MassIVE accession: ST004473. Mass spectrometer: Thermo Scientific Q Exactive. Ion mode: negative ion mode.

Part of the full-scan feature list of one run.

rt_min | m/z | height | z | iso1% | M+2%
9.11 | 248.024 | 6.0e4 | - | - | -
9.11 | 94.951 | 5.1e4 | - | - | -
9.13 | 357.109 | 2.9e5 | - | - | -
9.13 | 252.083 | 2.4e5 | - | - | -
9.13 | 164.139 | 1.6e5 | - | - | -
9.13 | 204.055 | 1.3e5 | - | - | -
9.13 | 448.196 | 1.1e5 | - | - | -
9.13 | 365.167 | 1.0e5 | - | - | -
9.13 | 343.172 | 7.6e4 | - | - | -
9.13 | 89.926 | 6.8e4 | - | - | -
9.13 | 381.116 | 5.8e4 | - | - | -
9.13 | 94.925 | 5.8e4 | - | - | -
9.13 | 436.240 | 5.6e4 | - | - | -
9.13 | 267.233 | 5.0e4 | - | - | -
9.16 | 272.099 | 2.5e5 | 1 | 9 | -
9.16 | 253.217 | 2.2e5 | - | - | -
9.16 | 215.065 | 2.0e5 | - | - | -
9.16 | 228.064 | 1.9e5 | - | - | -
9.16 | 276.044 | 1.3e5 | - | - | -
9.16 | 151.040 | 1.2e5 | - | - | -
9.16 | 136.863 | 9.6e4 | - | - | -
9.16 | 389.128 | 9.5e4 | - | - | -
9.16 | 246.028 | 8.0e4 | - | - | -
9.16 | 186.104 | 6.9e4 | - | - | -
9.16 | 334.086 | 5.5e4 | - | - | -
9.16 | 421.227 | 5.4e4 | - | - | -
9.16 | 254.062 | 5.1e4 | - | - | -
9.16 | 116.044 | 5.1e4 | - | - | -
9.16 | 190.109 | 4.9e4 | - | - | -
9.18 | 85.029 | 1.6e5 | - | - | -
9.18 | 268.122 | 1.3e5 | - | - | -
9.18 | 325.184 | 9.4e4 | - | - | -
9.18 | 122.022 | 9.3e4 | - | - | -
9.18 | 117.056 | 8.1e4 | - | - | -
9.18 | 248.057 | 5.4e4 | - | - | -
9.18 | 126.020 | 5.1e4 | - | - | -
9.18 | 198.075 | 4.4e4 | - | - | -
9.20 | 138.988 | 1.1e5 | - | - | -
9.20 | 131.071 | 8.7e4 | - | - | -
9.20 | 176.984 | 8.2e4 | - | - | -
